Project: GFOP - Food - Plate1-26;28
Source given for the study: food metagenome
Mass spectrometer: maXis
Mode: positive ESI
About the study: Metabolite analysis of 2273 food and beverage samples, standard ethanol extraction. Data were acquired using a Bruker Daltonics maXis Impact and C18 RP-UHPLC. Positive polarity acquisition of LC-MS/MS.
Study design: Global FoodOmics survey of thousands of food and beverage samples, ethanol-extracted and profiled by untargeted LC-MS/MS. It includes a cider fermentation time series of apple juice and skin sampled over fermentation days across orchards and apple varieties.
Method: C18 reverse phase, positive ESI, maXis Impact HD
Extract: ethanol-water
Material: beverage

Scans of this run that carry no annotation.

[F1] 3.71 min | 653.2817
140.071, 0.03 / 164.070, 0.06 / 166.086, 0.06 / 287.138, 0.05 / 311.140, 0.44 / 312.144, 0.13 / 313.121, 0.03 / 313.150, 0.05 / 337.118, 0.16 / 338.123, 0.10 / 339.133, 0.09 / 340.138, 0.03 / 357.146, 0.02 / 452.218, 1.00 / 453.221, 0.29 / 454.226, 0.04 / 478.198, 0.10 / 479.199, 0.03 / 496.206, 0.05 / 599.249, 0.02 / 635.271, 0.07 / 636.275, 0.02

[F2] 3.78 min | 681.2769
97.030, 0.05 / 127.039, 0.16 / 140.070, 0.09 / 145.048, 0.04 / 204.065, 0.11 / 206.083, 0.07 / 219.097, 0.04 / 259.108, 0.12 / 273.075, 0.05 / 301.117, 0.64 / 302.121, 0.12 / 303.125, 0.05 / 313.118, 0.08 / 319.128, 1.00 / 320.132, 0.17 / 335.122, 0.05 / 337.138, 0.16 / 345.146, 0.08 / 353.113, 0.04 / 368.141, 0.03 / 494.188, 0.06 / 526.216, 0.06

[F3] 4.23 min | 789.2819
97.029, 0.05 / 127.039, 1.00 / 128.042, 0.07 / 137.097, 0.03 / 145.049, 0.12 / 161.096, 0.07 / 163.061, 0.03 / 165.091, 0.16 / 166.094, 0.02 / 187.060, 0.02 / 189.091, 0.02 / 207.101, 0.11 / 225.112, 0.03 / 257.118, 0.04 / 271.081, 0.03 / 275.127, 0.05 / 289.091, 0.04 / 303.124, 0.02 / 321.131, 0.02 / 357.154, 0.06 / 433.134, 0.25 / 434.138, 0.05

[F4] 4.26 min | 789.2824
97.027, 0.07 / 103.037, 0.02 / 127.039, 1.00 / 128.040, 0.05 / 137.097, 0.03 / 145.050, 0.11 / 161.096, 0.07 / 165.092, 0.14 / 187.072, 0.03 / 189.092, 0.03 / 207.102, 0.12 / 215.104, 0.02 / 225.113, 0.04 / 255.065, 0.02 / 257.116, 0.04 / 271.083, 0.04 / 275.125, 0.05 / 289.095, 0.07 / 303.122, 0.03 / 357.157, 0.04 / 433.136, 0.18 / 434.138, 0.04

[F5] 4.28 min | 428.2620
89.061, 0.10 / 97.030, 0.03 / 115.041, 0.04 / 127.040, 0.06 / 133.049, 0.09 / 133.088, 0.07 / 145.051, 0.07 / 164.080, 0.05 / 165.092, 0.11 / 169.056, 0.03 / 177.111, 0.03 / 181.051, 0.11 / 205.124, 0.04 / 207.066, 0.04 / 211.061, 0.03 / 237.061, 0.03 / 254.056, 0.03 / 269.081, 1.00 / 270.085, 0.10 / 271.060, 0.08

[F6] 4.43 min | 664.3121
97.030, 0.06 / 127.039, 0.08 / 145.051, 0.11 / 147.043, 0.08 / 187.058, 0.05 / 204.066, 0.08 / 205.072, 0.06 / 206.079, 0.05 / 207.138, 0.08 / 259.108, 0.11 / 261.075, 0.11 / 301.118, 0.80 / 302.120, 0.15 / 319.128, 1.00 / 320.130, 0.19 / 335.122, 0.05 / 337.140, 0.18 / 338.139, 0.05 / 437.348, 0.06 / 478.199, 0.06 / 615.241, 0.07 / 622.028, 0.18

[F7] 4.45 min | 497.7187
91.056, 0.04 / 119.048, 0.06 / 136.075, 1.00 / 137.079, 0.12 / 146.061, 0.20 / 159.091, 0.04 / 170.060, 0.04 / 174.055, 0.03 / 181.097, 0.26 / 184.073, 0.25 / 185.075, 0.03 / 188.071, 0.31 / 189.076, 0.04 / 202.086, 0.04 / 205.098, 0.09 / 209.092, 0.13 / 215.083, 0.06 / 232.107, 0.05 / 245.129, 0.09 / 273.124, 0.16 / 314.152, 0.15 / 327.134, 0.08

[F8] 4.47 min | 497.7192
104.106, 0.03 / 119.050, 0.05 / 136.076, 1.00 / 137.081, 0.05 / 146.060, 0.14 / 147.066, 0.04 / 170.059, 0.06 / 181.098, 0.24 / 184.073, 0.33 / 188.070, 0.29 / 202.088, 0.03 / 205.098, 0.07 / 209.093, 0.12 / 215.080, 0.06 / 232.111, 0.05 / 245.128, 0.08 / 273.122, 0.13 / 286.152, 0.05 / 306.149, 0.04 / 314.151, 0.11 / 315.153, 0.04 / 327.135, 0.03

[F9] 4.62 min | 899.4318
136.075, 0.40 / 159.092, 1.00 / 260.138, 0.22 / 273.123, 0.38 / 288.133, 0.23 / 301.117, 0.22 / 301.154, 0.44 / 318.150, 0.19 / 318.181, 0.69 / 384.156, 0.33 / 402.168, 0.18 / 419.228, 0.29 / 481.209, 0.42 / 542.243, 0.23 / 560.251, 0.22 / 564.246, 0.46 / 582.256, 0.46 / 583.259, 0.18 / 588.251, 0.18 / 750.324, 0.40 / 751.330, 0.29 / 899.434, 0.20

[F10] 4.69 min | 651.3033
166.087, 0.20 / 297.125, 0.38 / 303.134, 0.23 / 311.140, 0.39 / 337.118, 0.86 / 338.124, 0.47 / 339.132, 0.81 / 340.137, 0.31 / 371.159, 0.24 / 436.224, 1.00 / 437.222, 0.18 / 462.201, 0.48 / 474.163, 0.22 / 475.169, 0.16 / 476.180, 0.18 / 477.184, 0.22 / 494.193, 0.23 / 494.224, 0.24 / 495.200, 0.18 / 599.245, 0.41 / 619.277, 0.76 / 620.274, 0.33

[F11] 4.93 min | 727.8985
70.067, 0.18 / 110.071, 0.46 / 165.090, 0.17 / 183.150, 1.00 / 184.151, 0.13 / 191.143, 0.13 / 207.102, 0.14 / 209.154, 0.14 / 211.144, 0.35 / 229.119, 0.15 / 267.111, 0.31 / 326.171, 0.89 / 327.176, 0.17 / 411.263, 0.16 / 439.253, 0.16 / 469.239, 0.34 / 582.325, 0.12 / 626.833, 0.15 / 627.336, 0.20 / 662.351, 0.17 / 662.852, 0.12 / 727.898, 0.72

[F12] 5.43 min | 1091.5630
127.038, 0.09 / 141.019, 0.16 / 147.065, 0.17 / 159.030, 0.10 / 163.062, 0.19 / 169.048, 0.09 / 207.178, 0.10 / 339.094, 0.09 / 381.312, 0.13 / 403.332, 0.13 / 421.346, 0.50 / 422.348, 0.17 / 423.356, 0.21 / 424.362, 0.09 / 439.357, 1.00 / 440.362, 0.41 / 441.372, 0.10 / 457.367, 0.60 / 458.371, 0.19 / 589.409, 0.10 / 597.381, 0.09 / 615.388, 0.10

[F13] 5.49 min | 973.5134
141.018, 0.15 / 145.049, 0.11 / 147.065, 0.08 / 159.028, 0.06 / 163.061, 0.25 / 177.037, 0.06 / 219.173, 0.08 / 261.184, 0.07 / 419.334, 0.07 / 421.346, 0.11 / 425.346, 0.06 / 435.325, 0.05 / 437.342, 0.51 / 438.345, 0.17 / 439.355, 0.15 / 440.357, 0.06 / 453.335, 0.09 / 455.293, 0.05 / 455.352, 1.00 / 456.355, 0.27 / 457.357, 0.07 / 613.376, 0.12

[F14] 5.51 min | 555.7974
85.029, 0.11 / 126.056, 1.00 / 127.044, 0.07 / 129.054, 0.16 / 141.017, 0.20 / 144.064, 0.93 / 145.069, 0.04 / 147.064, 0.07 / 163.060, 0.04 / 186.076, 0.65 / 187.079, 0.10 / 189.162, 0.04 / 203.178, 0.06

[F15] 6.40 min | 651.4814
335.219, 0.13 / 337.109, 0.04 / 337.235, 1.00 / 338.239, 0.20 / 339.244, 0.03

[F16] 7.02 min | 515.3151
86.097, 0.04 / 104.108, 0.30 / 146.982, 0.16 / 184.073, 0.05 / 313.274, 0.21 / 314.278, 0.03 / 415.222, 0.03 / 459.249, 1.00 / 460.251, 0.15 / 478.331, 0.05 / 485.774, 0.02 / 515.314, 0.03

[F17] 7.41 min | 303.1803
121.013, 0.22 / 123.011, 0.06 / 137.008, 0.50 / 138.010, 0.09 / 139.006, 0.05 / 139.025, 0.14 / 153.003, 0.50 / 154.002, 0.06 / 155.019, 0.46 / 171.013, 1.00 / 172.013, 0.14 / 173.011, 0.09 / 203.089, 0.05 / 221.102, 0.16 / 237.092, 0.10 / 303.184, 0.10

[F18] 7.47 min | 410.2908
79.061, 0.06 / 81.071, 0.13 / 84.046, 0.31 / 98.985, 0.26 / 102.057, 0.23 / 109.103, 0.12 / 130.050, 1.00 / 131.053, 0.05 / 148.060, 0.87 / 155.011, 0.35 / 173.017, 0.07 / 239.237, 0.07 / 257.246, 0.06 / 263.237, 0.06 / 313.274, 0.73 / 314.255, 0.05 / 314.279, 0.08

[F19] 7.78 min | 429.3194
95.086, 0.04 / 165.090, 0.17 / 429.319, 1.00

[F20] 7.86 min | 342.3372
175.146, 0.03 / 283.265, 1.00 / 284.266, 0.15 / 342.336, 0.08

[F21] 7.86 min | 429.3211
164.079, 0.04 / 165.090, 0.31 / 166.096, 0.05 / 271.058, 0.04 / 429.320, 1.00

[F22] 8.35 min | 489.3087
181.073, 0.08 / 227.079, 0.26 / 251.046, 0.13 / 307.108, 0.23 / 363.174, 0.41 / 364.170, 0.05 / 419.211, 0.07 / 419.237, 0.11 / 489.306, 1.00

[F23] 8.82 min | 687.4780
184.071, 0.04 / 353.227, 0.07 / 365.096, 0.03 / 409.250, 0.06 / 685.463, 0.15 / 687.479, 1.00

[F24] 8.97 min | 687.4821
184.073, 0.33 / 337.270, 0.04 / 351.215, 0.09 / 407.247, 0.05 / 685.468, 0.08 / 687.480, 1.00

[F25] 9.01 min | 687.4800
184.073, 0.08 / 260.238, 0.08 / 261.239, 0.02 / 337.277, 0.03 / 338.273, 0.02 / 351.215, 0.15 / 352.216, 0.03 / 391.247, 0.01 / 406.331, 0.02 / 407.243, 0.06 / 527.156, 0.02 / 685.460, 0.07 / 687.481, 1.00

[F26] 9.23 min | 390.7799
119.087, 0.23 / 124.999, 0.16 / 135.118, 0.05 / 157.102, 0.05 / 184.074, 1.00 / 185.075, 0.10 / 201.164, 0.06 / 296.332, 0.05

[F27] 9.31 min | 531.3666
165.092, 0.08 / 251.129, 0.10 / 531.366, 1.00

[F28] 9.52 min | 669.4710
165.091, 0.01 / 317.212, 0.01 / 335.217, 0.03 / 335.261, 0.01 / 336.225, 0.02 / 337.275, 0.01 / 391.241, 0.02 / 483.366, 0.01 / 581.422, 0.01 / 622.026, 0.01 / 666.490, 0.01 / 667.457, 0.03 / 669.470, 1.00

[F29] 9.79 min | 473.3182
167.069, 0.10 / 172.116, 0.06 / 249.067, 0.26 / 305.131, 0.58 / 306.136, 0.11 / 361.195, 1.00 / 362.196, 0.31 / 417.254, 0.21 / 418.262, 0.06 / 431.350, 0.04 / 471.369, 0.07

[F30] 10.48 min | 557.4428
100.081, 0.05 / 129.078, 0.30 / 142.087, 0.09 / 150.067, 0.08 / 151.073, 0.13 / 163.075, 0.06 / 165.091, 0.13 / 175.076, 0.08 / 177.093, 0.07 / 191.103, 0.05 / 262.140, 0.05 / 278.141, 0.12 / 280.154, 0.38 / 281.162, 0.07 / 290.138, 0.18 / 291.144, 0.10 / 292.154, 0.60 / 293.156, 0.08 / 416.365, 0.38 / 417.369, 0.16 / 441.379, 0.05 / 557.442, 1.00

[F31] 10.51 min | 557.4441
129.080, 0.22 / 142.084, 0.15 / 151.074, 0.15 / 165.091, 0.20 / 175.076, 0.12 / 177.087, 0.09 / 191.109, 0.08 / 262.142, 0.08 / 274.140, 0.07 / 278.134, 0.08 / 280.155, 0.42 / 290.138, 0.17 / 291.143, 0.12 / 292.155, 0.77 / 293.153, 0.13 / 391.205, 0.16 / 416.365, 0.31 / 417.371, 0.23 / 447.269, 0.09 / 503.328, 0.11 / 540.440, 0.09 / 557.446, 1.00

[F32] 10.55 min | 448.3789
150.091, 0.06 / 151.077, 0.06 / 165.089, 0.07 / 178.086, 0.21 / 179.070, 0.04 / 187.036, 0.18 / 196.097, 0.56 / 197.105, 0.07 / 206.121, 0.06 / 448.378, 1.00

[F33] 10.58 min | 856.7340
95.087, 0.03 / 165.091, 0.10 / 245.226, 0.02 / 263.237, 0.09 / 283.019, 0.11 / 307.263, 0.10 / 308.267, 0.02 / 337.275, 0.06 / 441.373, 0.03 / 599.504, 1.00 / 600.507, 0.29 / 601.510, 0.05 / 856.732, 0.17

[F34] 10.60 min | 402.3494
108.058, 0.03 / 109.065, 0.04 / 121.065, 0.04 / 123.044, 0.02 / 124.051, 0.02 / 136.052, 0.31 / 137.060, 1.00 / 138.067, 0.40 / 139.070, 0.04 / 149.060, 0.05 / 149.097, 0.04 / 150.068, 0.14 / 151.074, 0.04 / 163.075, 0.10 / 164.080, 0.03 / 177.091, 0.71 / 178.095, 0.08 / 191.107, 0.06 / 192.114, 0.03 / 402.350, 0.49

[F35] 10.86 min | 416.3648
122.072, 0.02 / 123.080, 0.06 / 135.080, 0.02 / 150.068, 0.21 / 151.075, 1.00 / 152.081, 0.16 / 165.089, 0.02 / 177.091, 0.07 / 191.107, 0.19 / 192.105, 0.02 / 205.123, 0.03 / 416.366, 0.21

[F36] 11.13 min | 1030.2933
89.058, 0.03 / 123.116, 0.03 / 133.087, 0.11 / 147.117, 0.03 / 175.145, 0.03 / 177.111, 0.05 / 239.148, 0.03 / 245.226, 0.11 / 246.227, 0.03 / 263.235, 0.20 / 264.238, 0.04 / 307.263, 1.00 / 308.267, 0.22 / 309.276, 0.08 / 311.293, 0.03 / 588.940, 0.03 / 591.422, 0.04 / 591.915, 0.03 / 875.569, 0.06 / 919.594, 0.05 / 1028.378, 0.03 / 1028.709, 0.05

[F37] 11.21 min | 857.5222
133.087, 0.03 / 165.090, 0.20 / 166.092, 0.06 / 179.109, 0.04 / 263.238, 0.05 / 283.019, 1.00 / 284.019, 0.09 / 307.264, 0.39 / 308.270, 0.13 / 429.374, 0.03 / 441.372, 0.07 / 442.375, 0.06 / 443.388, 0.08 / 575.501, 0.18 / 576.509, 0.10 / 577.513, 0.05 / 597.492, 0.06 / 599.500, 0.08 / 600.501, 0.05 / 603.379, 0.03 / 833.469, 0.04 / 857.517, 0.28

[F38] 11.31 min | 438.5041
242.282, 0.04 / 436.491, 0.05 / 438.503, 1.00

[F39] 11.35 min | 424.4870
422.440, 0.07 / 424.488, 1.00

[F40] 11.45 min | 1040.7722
89.061, 0.05 / 97.101, 0.03 / 133.085, 0.13 / 165.166, 0.03 / 177.114, 0.05 / 195.124, 0.05 / 239.152, 0.03 / 245.227, 0.13 / 263.238, 0.24 / 264.239, 0.03 / 283.167, 0.03 / 289.253, 0.04 / 307.264, 1.00 / 308.267, 0.27 / 309.273, 0.08 / 310.278, 0.04 / 327.204, 0.04 / 591.924, 0.03 / 919.599, 0.04 / 1038.736, 0.05 / 1039.242, 0.07 / 1040.781, 0.40

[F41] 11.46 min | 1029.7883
89.060, 0.04 / 109.102, 0.04 / 111.117, 0.03 / 123.118, 0.03 / 133.087, 0.11 / 135.117, 0.03 / 177.114, 0.04 / 239.148, 0.03 / 245.227, 0.13 / 263.237, 0.23 / 264.239, 0.05 / 281.243, 0.04 / 307.264, 1.00 / 308.266, 0.24 / 309.276, 0.10 / 591.920, 0.04 / 875.572, 0.08 / 919.593, 0.04 / 920.592, 0.03 / 1026.249, 0.07 / 1026.752, 0.05 / 1027.247, 0.05

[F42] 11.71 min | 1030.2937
95.087, 0.05 / 123.119, 0.05 / 133.085, 0.10 / 245.227, 0.11 / 246.226, 0.04 / 263.237, 0.22 / 264.239, 0.04 / 281.249, 0.05 / 307.263, 1.00 / 308.266, 0.25 / 309.277, 0.12 / 311.295, 0.03 / 591.416, 0.03 / 875.568, 0.09 / 876.583, 0.04 / 919.601, 0.04 / 920.601, 0.05 / 1026.253, 0.03 / 1026.751, 0.04 / 1027.743, 0.04 / 1028.374, 0.04 / 1028.708, 0.08

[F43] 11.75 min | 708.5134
383.142, 0.04 / 439.208, 0.08 / 440.208, 0.03 / 495.266, 0.51 / 496.268, 0.19 / 551.328, 0.75 / 552.334, 0.31 / 553.330, 0.05 / 573.478, 0.03 / 599.499, 0.03 / 607.319, 0.04 / 607.392, 1.00 / 608.395, 0.43 / 609.399, 0.06 / 663.452, 0.90 / 664.457, 0.40 / 665.464, 0.06

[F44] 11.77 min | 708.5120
439.205, 0.12 / 440.207, 0.05 / 495.267, 0.65 / 496.271, 0.19 / 497.279, 0.04 / 551.328, 0.93 / 552.333, 0.29 / 553.337, 0.06 / 573.483, 0.02 / 599.506, 0.04 / 607.272, 0.03 / 607.392, 1.00 / 608.394, 0.42 / 609.399, 0.09 / 663.454, 0.81 / 664.460, 0.45 / 665.461, 0.10 / 708.509, 0.04

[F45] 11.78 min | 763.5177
101.071, 1.00 / 102.075, 0.07 / 120.967, 0.12 / 164.008, 0.47 / 307.266, 0.03 / 337.271, 0.03 / 439.216, 0.04 / 457.232, 0.26 / 458.239, 0.06 / 459.241, 0.03 / 551.330, 0.03 / 599.501, 0.22 / 600.505, 0.08 / 621.483, 0.33 / 622.492, 0.10 / 623.495, 0.03 / 639.497, 0.03 / 662.430, 0.07 / 663.450, 0.08 / 719.467, 0.21 / 720.467, 0.07 / 763.513, 0.16

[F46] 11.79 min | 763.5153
97.074, 0.04 / 101.071, 1.00 / 120.967, 0.24 / 164.009, 0.55 / 263.241, 0.05 / 307.269, 0.06 / 337.276, 0.05 / 439.212, 0.08 / 457.232, 0.39 / 458.231, 0.06 / 495.265, 0.05 / 599.502, 0.29 / 600.502, 0.13 / 621.486, 0.47 / 622.489, 0.14 / 623.484, 0.06 / 662.426, 0.08 / 663.424, 0.08 / 719.462, 0.33 / 720.475, 0.07 / 761.504, 0.06 / 763.510, 0.26

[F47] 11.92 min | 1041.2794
89.061, 0.06 / 123.116, 0.05 / 133.088, 0.17 / 177.112, 0.07 / 179.143, 0.05 / 239.153, 0.04 / 245.228, 0.11 / 263.238, 0.30 / 264.243, 0.05 / 283.173, 0.07 / 307.214, 0.04 / 307.263, 1.00 / 308.267, 0.21 / 309.281, 0.11 / 310.276, 0.05 / 875.572, 0.04 / 919.608, 0.05 / 1038.044, 0.04 / 1038.734, 0.07 / 1039.254, 0.09 / 1039.762, 0.07 / 1041.281, 0.65

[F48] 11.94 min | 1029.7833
89.061, 0.06 / 133.086, 0.09 / 161.130, 0.04 / 163.149, 0.04 / 177.114, 0.06 / 239.146, 0.04 / 245.225, 0.12 / 263.237, 0.30 / 264.244, 0.04 / 281.252, 0.04 / 283.175, 0.04 / 307.263, 1.00 / 308.266, 0.25 / 309.278, 0.12 / 327.202, 0.04 / 589.437, 0.04 / 591.918, 0.04 / 875.578, 0.08 / 919.601, 0.07 / 1026.258, 0.04 / 1026.751, 0.09 / 1027.253, 0.06

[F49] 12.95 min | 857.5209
133.085, 0.02 / 165.091, 0.29 / 166.094, 0.03 / 179.107, 0.04 / 203.052, 0.02 / 283.019, 1.00 / 284.020, 0.08 / 307.262, 0.09 / 415.210, 0.03 / 441.370, 0.13 / 442.376, 0.06 / 443.392, 0.02 / 444.399, 0.02 / 575.503, 0.15 / 576.505, 0.09 / 591.451, 0.02 / 597.488, 0.04 / 598.493, 0.02 / 857.516, 0.22

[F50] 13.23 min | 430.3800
136.090, 0.02 / 137.097, 0.07 / 149.095, 0.06 / 163.111, 0.08 / 164.084, 0.19 / 165.091, 1.00 / 166.095, 0.08 / 175.111, 0.03 / 177.090, 0.07 / 178.094, 0.02 / 191.106, 0.10 / 201.127, 0.02 / 205.122, 0.13 / 206.124, 0.03 / 219.138, 0.05 / 233.153, 0.03 / 430.379, 0.26
